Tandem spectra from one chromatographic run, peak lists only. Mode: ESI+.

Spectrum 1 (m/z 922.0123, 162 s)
251.1609:1 279.0758:1 285.0909:1 301.0114:1 301.0664:18 301.1236:2 301.1671:1 301.9933:1 302.0252:1 302.0717:3 565.9799:1 677.9885:2 789.9863:3 922.0154:100

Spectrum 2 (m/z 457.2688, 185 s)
224.1213:8 285.0808:22 320.2387:15 323.2456:9 338.2467:37 339.2500:10 340.2624:29 402.2482:13 439.2538:10 440.2603:10 441.2744:16 455.2374:9 455.2625:10 457.2707:100

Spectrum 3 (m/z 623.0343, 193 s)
289.9426:8 331.9520:12 351.9607:10 393.9710:23 413.9760:16 415.9703:14 455.9869:22 457.9835:8 475.9957:21 477.9898:42 540.0065:100 541.0081:11 558.0191:35 623.0323:93

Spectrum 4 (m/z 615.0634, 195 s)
344.0533:9 359.0745:100 360.0757:20 361.0812:3 439.0311:15 440.0350:5

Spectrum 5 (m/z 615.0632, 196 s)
344.0521:15 357.0612:3 359.0738:100 360.0783:17 361.0815:3 439.0281:15 440.0306:3

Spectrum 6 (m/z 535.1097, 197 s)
137.0616:7 213.0587:5 214.1198:5 271.0524:9 274.1834:7 315.0272:5 331.0533:6 333.0334:8 344.0439:13 359.0724:100 360.0413:11 360.0796:21 361.0087:6 361.0914:16

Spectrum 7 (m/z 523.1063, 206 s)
297.0401:2 314.0412:7 315.0473:2 317.0266:3 331.0443:7 332.0486:15 333.0502:3 345.0650:2 346.0883:3 347.0743:100 348.0776:23 349.0859:2

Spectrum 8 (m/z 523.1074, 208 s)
289.0255:3 297.0447:3 314.0401:9 317.0362:2 330.0340:8 331.0412:10 332.0538:12 333.0392:3 345.0044:3 345.0596:25 346.0625:8 346.9890:4 347.0754:100 348.0769:20

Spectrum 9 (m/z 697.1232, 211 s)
344.9468:2 345.0595:100 346.0609:18 347.0652:5 521.0881:31 522.0920:10 523.0871:2

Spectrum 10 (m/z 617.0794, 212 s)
328.0526:4 329.0595:3 331.0401:3 345.0519:2 346.0669:8 347.0767:2 359.0795:3 361.0915:100 362.0936:15 363.0980:3 441.0418:13 442.0504:4 540.0012:6

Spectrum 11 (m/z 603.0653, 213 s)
171.1487:6 177.0627:5 199.1570:5 314.0391:6 344.0515:6 345.0555:32 346.0701:10 347.0750:100 348.0340:6 348.0762:22 361.1033:5 425.0088:17 427.0051:17 427.0348:30

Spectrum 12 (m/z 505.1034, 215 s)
314.0410:19 315.0438:3 329.0630:100 330.0685:21 331.0760:4

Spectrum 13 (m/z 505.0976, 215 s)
168.0554:2 313.9863:3 314.0396:28 315.0051:2 315.0473:5 328.9806:3 329.0638:100 330.0652:17 331.0779:8 332.0669:2

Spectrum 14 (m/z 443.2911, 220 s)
155.0832:7 157.0963:4 158.0843:6 171.1186:6 182.0805:5 197.1277:5 268.1009:4 269.0800:100 270.0839:12 308.0991:4 365.2357:5 425.2551:6 425.2803:9 443.2955:18

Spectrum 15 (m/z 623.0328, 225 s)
289.9431:9 331.9514:12 351.9582:10 393.9682:21 413.9777:16 415.9698:15 455.9870:19 457.9844:6 475.9937:25 477.9893:43 540.0055:100 541.0107:13 558.0169:30 623.0299:91

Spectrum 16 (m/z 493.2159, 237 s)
125.1016:6 163.0507:6 171.1198:6 175.0507:100 176.0508:10 177.0842:6 217.0969:6 245.1270:6 254.0828:6 299.1741:63 300.1789:15 317.1845:24 380.2550:8 398.2762:7

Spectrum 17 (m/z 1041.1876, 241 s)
326.1370:3 345.0591:39 346.0157:2 346.0620:7 367.0498:2 405.3581:2 503.2539:2 520.9129:2 520.9977:7 521.0936:100 522.0883:27 522.3419:2 523.1006:6 544.0815:3

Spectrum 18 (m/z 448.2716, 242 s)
157.0990:19 158.0841:12 159.0829:12 199.1489:20 209.1326:100 211.1467:21 212.1185:12 227.1487:25 229.1632:13 253.1766:14 319.2103:18 337.2321:19 353.2461:13 412.2822:12

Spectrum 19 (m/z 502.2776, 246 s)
141.0212:5 162.9993:5 175.1472:7 199.0211:50 209.1271:5 217.0317:13 229.1558:10 287.2033:11 288.2042:11 327.1924:7 329.0634:6 429.2564:6 500.2586:6 502.2737:100

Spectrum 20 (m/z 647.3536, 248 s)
126.0562:38 138.0536:100 139.0618:8 144.0652:26 168.0663:45 186.0771:56 204.0867:87 205.0924:8 209.1308:20 333.2210:12 351.2394:9 426.2591:11 427.2668:8 472.2923:7

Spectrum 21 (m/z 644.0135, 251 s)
215.1797:19 251.1781:19 253.1988:32 271.2054:23 281.2240:44 283.2397:38 299.2322:24 325.2504:28 361.2850:21 379.2996:100 380.3012:22 397.3117:68 398.3169:21 415.3206:21

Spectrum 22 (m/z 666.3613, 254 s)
138.0586:7 199.1455:8 204.0862:9 227.1392:7 231.1754:6 319.2449:9 337.2523:51 338.2509:12 412.2805:100 413.2812:30 430.2568:9 430.2986:31 448.3081:7 622.0127:11

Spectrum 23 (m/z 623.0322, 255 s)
331.9528:12 351.9554:9 353.9582:6 393.9709:30 413.9731:12 415.9689:13 455.9861:17 457.9824:8 475.9912:26 477.9883:46 540.0066:100 541.0066:13 558.0195:32 623.0317:89

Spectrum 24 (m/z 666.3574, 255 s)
204.0876:7 227.1443:6 337.2103:5 337.2557:19 338.2563:4 412.2818:45 413.2865:16 430.2931:12 488.1909:5 488.2980:100 489.2950:40 490.3088:6 491.3323:4 664.3341:20

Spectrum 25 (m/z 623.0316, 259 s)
309.2553:34 337.2494:15 355.2624:33 393.9670:24 413.9757:15 415.9710:16 430.2945:13 448.3027:29 455.9867:18 475.9936:22 477.9899:38 540.0040:100 558.0162:33 623.0311:94

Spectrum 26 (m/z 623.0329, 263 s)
289.9436:7 290.9261:6 331.9538:12 351.9585:10 393.9708:26 413.9772:13 415.9733:13 455.9878:20 475.9942:25 477.9889:43 540.0062:98 541.0076:13 558.0184:34 623.0308:100

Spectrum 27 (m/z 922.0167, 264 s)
186.0790:2 204.0854:3 259.0977:2 301.1408:2 313.0895:2 351.2341:2 414.2441:2 414.3047:5 440.1543:2 454.2968:3 565.9631:2 573.2348:2 790.0029:3 922.0204:100

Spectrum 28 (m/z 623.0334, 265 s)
289.9440:6 331.9534:10 351.9574:8 393.9673:24 413.9760:14 415.9704:13 455.9855:22 457.9853:7 475.9901:22 477.9892:39 540.0047:100 541.0117:14 558.0198:35 623.0303:98

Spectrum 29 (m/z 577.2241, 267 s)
95.0829:8 147.1142:8 159.1284:8 175.1475:8 180.0633:8 197.0816:9 204.1378:11 337.2679:9 386.1649:8 401.1872:100 402.1924:36 403.1906:9 412.2804:9 477.2500:8

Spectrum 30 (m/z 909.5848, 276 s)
209.1318:6 333.2211:7 337.2512:23 338.2549:6 412.2829:100 413.2869:27 426.2620:23 427.2669:7 430.2928:48 431.2953:14 444.2727:12 448.3040:14 466.2564:17 466.3143:10

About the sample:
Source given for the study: animalia
MS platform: maXis
Preparation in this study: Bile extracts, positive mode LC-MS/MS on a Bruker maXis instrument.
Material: bile
Method: positive mode LC-MS/MS, maXis
Title: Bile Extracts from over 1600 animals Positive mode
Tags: Bile Acids, Animals, Bile Salts
